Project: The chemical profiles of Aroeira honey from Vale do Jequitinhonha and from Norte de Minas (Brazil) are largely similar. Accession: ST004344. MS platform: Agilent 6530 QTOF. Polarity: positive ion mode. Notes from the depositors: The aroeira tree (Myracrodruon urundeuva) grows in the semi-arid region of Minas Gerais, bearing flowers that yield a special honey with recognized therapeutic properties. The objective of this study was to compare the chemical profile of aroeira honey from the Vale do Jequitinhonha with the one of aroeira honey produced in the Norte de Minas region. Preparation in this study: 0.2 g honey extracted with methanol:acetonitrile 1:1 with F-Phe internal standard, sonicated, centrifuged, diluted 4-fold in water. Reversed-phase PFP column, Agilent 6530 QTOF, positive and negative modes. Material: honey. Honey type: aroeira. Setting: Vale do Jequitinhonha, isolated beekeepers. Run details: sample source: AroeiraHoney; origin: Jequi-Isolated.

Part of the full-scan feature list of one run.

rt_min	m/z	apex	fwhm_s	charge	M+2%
2.95	242.102	1.1e3	4	-	-
2.95	176.968	1.0e3	8	-	-
2.95	161.061	9.8e2	5	-	-
2.96	185.041	2.6e3	23	-	-
2.96	289.088	1.7e3	5	-	-
2.96	140.961	1.6e3	23	-	-
2.96	247.080	1.5e3	7	-	-
2.96	152.902	1.4e3	7	-	-
2.96	145.103	1.2e3	7	-	-
2.96	233.025	8.8e2	10	-	-
2.96	599.105	8.3e2	5	-	-
2.97	349.074	1.6e3	7	-	-
2.97	215.015	1.3e3	18	-	-
2.97	382.145	1.2e3	7	-	-
2.97	150.111	1.0e3	30	-	-
2.97	127.071	1.0e3	9	-	-
2.97	133.927	9.7e2	11	-	-
2.98	305.084	2.2e3	17	-	-
2.98	427.076	1.7e3	22	-	-
2.98	219.019	1.6e3	4	-	-
2.98	244.944	1.5e3	3	-	-
2.98	351.071	1.4e3	7	-	-
2.98	113.060	1.0e3	14	-	-
2.98	152.070	9.0e2	3	-	-
2.98	350.112	8.3e2	8	-	-
2.99	159.021	1.3e3	5	-	-
2.99	156.959	9.6e2	6	-	-
2.99	150.078	8.8e2	5	-	-
2.99	423.067	8.6e2	4	-	-
2.99	362.095	1.1e3	7	-	-
2.99	170.081	8.8e2	6	-	-
3.00	459.120	1.7e3	12	-	-
3.00	234.147	1.6e3	18	-	-
3.00	126.056	1.3e3	10	-	-
3.00	393.099	1.2e3	7	-	-
3.00	205.030	1.1e3	5	-	-
3.01	203.095	1.4e3	3	-	-
3.01	286.091	1.1e3	7	-	-
3.01	511.165	9.6e2	4	-	-
3.01	275.123	8.5e2	5	-	-
3.02	317.084	2.6e3	8	-	-
3.02	322.150	1.1e3	14	-	-
3.02	342.136	8.7e2	4	-	-
3.03	302.085	2.1e3	5	-	-
3.03	172.097	1.8e3	8	-	-
3.03	311.139	1.0e3	7	-	-
3.03	321.052	9.1e2	4	-	-
3.04	126.092	1.9e3	10	-	-
3.04	258.109	1.4e3	12	-	-
3.04	202.107	1.3e3	8	-	-
3.04	105.033	9.9e2	13	-	-
3.04	589.129	8.5e2	9	-	-
3.04	174.990	1.5e3	26	-	-
3.04	255.270	1.1e3	15	-	-
3.04	441.804	1.0e3	5	-	-
3.05	263.062	1.2e3	8	-	-
3.05	129.008	1.1e3	9	-	-
3.05	168.958	1.1e3	6	-	-
3.05	451.028	1.0e3	9	-	-
3.05	135.080	8.7e2	4	-	-
3.05	215.011	8.5e2	7	-	-
3.05	216.085	8.2e2	6	-	-
3.06	391.284	2.1e3	38	-	-
3.06	110.010	1.2e3	13	-	-
3.06	189.014	1.2e3	10	-	-
3.07	261.096	2.1e3	5	-	-
3.07	182.997	1.3e3	4	-	-
3.07	272.961	1.1e3	5	-	-
3.07	265.053	8.4e2	4	-	-
3.08	271.263	9.1e2	11	-	-
3.08	113.022	8.7e2	22	-	-
3.08	395.120	8.4e2	4	-	-
3.09	124.040	2.9e3	6	-	-
3.09	180.975	1.7e3	24	-	-
3.09	196.949	9.1e2	7	-	-
3.09	128.106	8.5e2	4	-	-
3.09	382.088	8.3e2	4	-	-
3.10	144.981	1.7e3	27	-	-
3.10	109.052	9.7e2	6	-	-
3.10	142.947	8.9e2	4	-	-
3.10	172.060	8.7e2	4	-	-
3.11	130.087	2.8e3	6	-	-
3.11	298.115	2.3e3	4	-	-
3.11	114.948	2.2e3	4	-	-
3.11	314.085	1.9e3	4	-	-
3.11	393.103	1.8e3	3	-	-
3.11	129.005	8.6e2	5	-	-
3.12	130.050	1.5e3	11	-	-
3.12	415.078	1.1e3	3	-	-
3.12	278.122	9.6e2	7	-	-
3.12	193.930	9.1e2	5	-	-
3.12	151.038	8.6e2	5	-	-
3.13	122.968	1.5e3	12	-	-
3.13	114.092	1.2e3	8	-	-
3.13	259.040	9.1e2	4	-	-
3.13	297.240	9.0e2	7	-	-
3.14	146.080	2.2e3	11	-	-
3.14	198.111	1.5e3	7	-	-
3.14	126.968	1.4e3	21	-	-
3.14	329.091	1.2e3	12	-	-
